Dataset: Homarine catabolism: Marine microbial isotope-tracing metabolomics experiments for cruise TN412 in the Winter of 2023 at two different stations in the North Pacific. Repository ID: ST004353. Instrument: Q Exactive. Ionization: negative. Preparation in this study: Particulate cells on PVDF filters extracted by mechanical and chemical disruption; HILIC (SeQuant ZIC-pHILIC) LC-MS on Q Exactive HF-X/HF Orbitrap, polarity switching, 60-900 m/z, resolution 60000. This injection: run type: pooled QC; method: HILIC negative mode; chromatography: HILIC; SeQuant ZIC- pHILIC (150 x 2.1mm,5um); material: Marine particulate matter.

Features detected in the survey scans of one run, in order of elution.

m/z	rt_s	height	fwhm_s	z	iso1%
259.840	939	9.6e4	15	-	-
232.883	939	7.1e4	10	-	-
218.893	939	4.4e4	28	-	-
211.278	939	4.2e4	16	-	-
196.885	941	1.8e5	33	-	-
154.965	941	9.7e4	10	-	-
151.039	941	4.7e4	10	-	-
283.629	942	4.2e4	165	-	-
118.040	943	5.0e4	12	-	-
157.011	943	4.5e4	11	-	-
283.638	943	4.4e4	502	-	-
212.131	943	4.0e4	12	-	-
61.017	944	1.1e5	6	-	-
336.847	944	8.5e4	33	-	-
128.967	944	5.4e4	17	-	-
306.893	945	6.3e4	11	-	-
173.009	945	4.4e4	9	-	-
109.040	946	2.2e5	5	-	-
148.051	946	7.3e4	8	-	-
61.027	946	7.1e4	14	-	-
82.029	946	7.1e4	8	-	-
123.055	946	6.1e4	13	-	-
117.928	946	5.4e4	17	-	-
98.966	946	4.8e4	19	-	-
137.035	946	4.2e4	6	-	-
74.024	946	3.9e4	19	-	-
129.019	946	3.6e4	9	-	-
189.040	946	3.4e4	9	-	-
358.816	946	2.9e4	16	-	-
100.933	946	2.9e4	9	-	-
91.029	947	2.3e5	6	-	-
336.859	947	9.7e4	30	-	-
136.051	947	7.9e4	9	-	-
358.829	947	4.2e4	36	-	-
184.976	947	3.5e4	9	-	-
208.924	948	3.8e4	14	-	-
148.112	949	4.1e4	27	-	-
107.049	950	3.1e4	28	-	-
161.009	951	3.6e4	6	-	-
71.013	952	3.0e4	4	-	-
117.018	953	1.3e5	15	-	-
230.907	953	4.1e4	14	-	-
112.985	953	3.3e4	22	-	-
143.071	953	2.9e4	10	-	-
99.925	954	3.7e4	18	-	-
238.879	956	1.1e5	42	-	-
191.019	957	7.1e4	18	-	-
238.891	957	4.6e4	28	-	-
240.876	957	2.5e4	8	-	-
121.029	958	1.2e5	69	-	-
134.915	958	4.6e4	28	-	-
256.877	959	4.4e4	33	-	-
209.009	960	1.4e5	11	-	-
165.019	962	5.4e4	17	-	-
278.872	962	4.4e4	29	-	-
61.027	963	6.3e4	19	-	-
123.829	963	2.2e4	10	-	-
358.817	964	2.7e4	8	-	-
120.937	965	1.8e4	12	-	-
83.024	966	2.0e5	6	-	-
68.013	966	8.4e4	6	-	-
118.926	966	2.3e4	7	-	-
61.009	967	3.4e4	16	-	-
93.017	967	3.3e4	14	-	-
211.278	967	3.2e4	31	-	-
256.236	967	2.9e4	29	-	-
125.899	967	2.4e4	5	-	-
87.019	968	2.2e4	6	-	-
142.962	971	1.9e4	11	-	-
215.010	972	3.1e4	18	-	-
337.907	974	7.8e4	23	-	-
210.908	974	4.9e4	72	-	-
112.998	974	3.4e4	19	-	-
141.001	975	7.6e4	19	-	-
274.916	975	3.7e4	32	-	-
212.876	975	3.5e4	38	-	-
61.002	977	1.5e5	6	-	-
296.870	977	4.0e4	43	-	-
82.960	977	3.8e4	17	-	-
112.985	977	3.4e4	15	-	-
256.877	977	3.0e4	15	-	-
212.132	978	3.8e4	30	-	-
176.932	979	1.7e5	94	1	16
76.990	979	9.3e4	54	-	-
234.923	979	6.2e4	53	-	-
134.960	979	2.6e4	11	-	-
109.941	979	2.5e4	11	-	-
133.032	979	2.4e4	18	-	-
386.034	980	5.0e4	12	-	-
252.921	980	2.7e4	17	-	-
141.966	980	1.9e4	9	-	-
107.035	981	2.1e5	7	-	-
234.872	981	7.5e4	14	-	-
121.051	981	6.1e4	13	-	-
95.024	981	5.2e4	17	-	-
150.067	981	4.8e4	11	-	-
236.870	981	4.2e4	13	-	-
107.043	981	4.2e4	11	-	-
114.019	981	3.5e4	16	-	-
100.003	981	2.3e4	9	-	-
82.040	982	4.8e4	12	-	-
130.040	982	4.4e4	11	-	-
138.067	982	2.5e4	7	-	-
238.870	983	7.8e4	17	-	-
117.018	983	5.0e4	13	-	-
196.928	983	2.9e4	17	-	-
206.952	983	2.5e4	4	-	-
109.040	984	2.4e5	13	-	-
83.024	984	2.2e5	14	-	-
91.029	984	1.5e5	14	-	-
240.871	984	1.3e5	16	-	-
68.013	984	1.1e5	13	-	-
237.871	984	8.1e4	17	-	-
105.045	984	7.0e4	11	-	-
81.045	984	7.0e4	12	-	-
66.008	984	6.5e4	6	-	-
122.035	984	5.9e4	11	-	-
107.024	984	5.2e4	10	-	-
93.008	984	4.8e4	15	-	-
162.893	984	4.7e4	15	-	-
90.009	984	4.4e4	8	-	-
133.051	984	4.4e4	10	-	-
156.894	984	3.3e4	14	-	-
108.019	984	3.1e4	10	-	-
124.051	984	3.1e4	8	-	-
92.024	985	1.1e5	9	-	-
136.051	985	6.9e4	11	-	-
148.051	985	5.9e4	11	-	-
110.035	985	4.6e4	9	-	-
160.892	985	3.6e4	12	-	-
242.873	986	4.8e4	15	-	-
97.040	987	4.6e4	9	-	-
212.132	987	3.9e4	77	-	-
107.049	987	3.0e4	14	-	-
292.914	987	2.8e4	14	-	-
239.872	988	5.3e4	15	-	-
195.931	988	2.5e4	20	-	-
278.872	989	2.7e4	9	-	-
134.035	989	4.8e4	13	-	-
123.055	989	4.7e4	13	-	-
93.017	989	3.7e4	14	-	-
112.984	989	3.5e4	47	-	-
96.008	989	3.0e4	9	-	-
61.003	990	8.8e4	14	-	-
242.904	990	7.1e4	66	-	-
199.170	990	3.8e4	31	-	-
98.965	990	3.8e4	27	-	-
134.960	990	2.8e4	15	-	-
143.071	990	2.8e4	6	-	-
61.017	991	1.0e5	25	-	-
82.960	992	3.2e4	22	-	-
61.026	993	4.1e4	9	-	-
222.915	993	3.3e4	8	-	-
120.971	993	3.0e4	24	-	-
78.918	995	4.1e4	11	-	-
215.010	995	2.4e4	15	-	-
87.019	996	2.6e4	9	-	-
61.002	997	1.3e5	4	-	-
123.901	997	3.4e4	48	-	-
158.934	998	9.0e4	55	-	-
162.959	998	3.4e4	34	-	-
99.044	998	2.5e4	10	-	-
194.930	999	7.8e4	57	-	-
177.933	999	3.1e4	27	-	-
165.040	999	1.9e4	8	-	-
178.929	1000	3.4e4	37	-	-
211.278	1000	3.1e4	13	-	-
145.051	1001	1.1e5	6	-	-
122.035	1001	7.0e4	7	-	-
147.067	1001	5.6e4	5	-	-
131.082	1001	4.3e4	17	-	-
95.024	1001	4.3e4	9	-	-
121.040	1001	4.2e4	8	-	-
123.881	1001	2.2e4	19	-	-
61.027	1003	6.5e4	22	-	-
226.912	1003	2.9e4	14	-	-
280.906	1004	2.8e4	10	-	-
256.947	1005	2.9e4	10	-	-
100.039	1005	2.8e4	9	-	-
61.002	1006	1.3e5	6	-	-
173.977	1006	2.7e4	16	-	-
80.011	1006	2.1e4	7	-	-
132.056	1007	2.4e5	7	-	-
91.029	1007	2.1e5	8	-	-
92.024	1007	1.5e5	4	-	-
120.056	1007	1.4e5	4	-	-
148.051	1007	1.3e5	7	-	-
105.045	1007	1.2e5	7	-	-
136.051	1007	1.1e5	7	-	-
118.040	1007	9.5e4	5	-	-
163.062	1007	9.4e4	5	-	-
134.035	1007	9.3e4	14	-	-
130.040	1007	9.2e4	4	-	-
121.051	1007	8.9e4	14	-	-
82.029	1007	8.4e4	9	-	-
123.055	1007	7.7e4	10	-	-
107.024	1007	7.4e4	10	-	-
133.051	1007	7.2e4	15	-	-
131.035	1007	7.0e4	5	-	-
150.067	1007	6.6e4	7	-	-
